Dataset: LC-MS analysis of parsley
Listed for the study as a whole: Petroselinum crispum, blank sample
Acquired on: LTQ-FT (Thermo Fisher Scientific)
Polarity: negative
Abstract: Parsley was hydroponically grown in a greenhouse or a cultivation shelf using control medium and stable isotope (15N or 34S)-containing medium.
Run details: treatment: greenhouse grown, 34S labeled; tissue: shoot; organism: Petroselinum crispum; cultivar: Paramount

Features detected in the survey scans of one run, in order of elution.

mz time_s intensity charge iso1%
717.524 5440 2.8e3 - -
710.481 5440 2.7e3 - -
433.232 5440 1.2e3 - -
686.479 5459 5.4e3 1 39
708.461 5459 4.6e3 - -
883.471 5459 3.7e3 - -
621.379 5459 3.2e3 - -
814.460 5459 2.7e3 - -
829.585 5459 1.4e3 - -
571.279 5459 1.3e3 - -
859.544 5459 1.2e3 - -
696.468 5478 6.9e3 - -
755.413 5478 6.7e3 - -
747.512 5478 6.2e3 - -
879.471 5478 4.6e3 - -
812.448 5478 4.3e3 - -
297.244 5478 3.5e3 - -
771.577 5478 2.1e3 - -
339.235 5478 1.2e3 - -
790.475 5497 5.2e3 - -
721.490 5497 3.4e3 - -
898.592 5497 1.5e3 - -
598.506 5515 6.6e3 1 39
475.348 5515 1.8e3 - -
849.992 5515 1.7e3 - -
717.134 5515 1.5e3 - -
858.514 5515 1.3e3 - -
508.277 5515 1.3e3 - -
342.111 5515 8.0e2 - -
930.942 5534 3.5e3 - -
649.414 5534 2.1e3 - -
588.477 5553 2.8e3 1 39
748.520 5553 1.9e3 - -
383.119 5553 7.8e2 - -
881.491 5572 7.6e3 - -
1094.924 5572 2.8e3 - -
774.529 5591 8.7e3 1 41
865.494 5591 6.5e3 - -
833.522 5591 4.8e3 - -
557.280 5591 4.0e3 - -
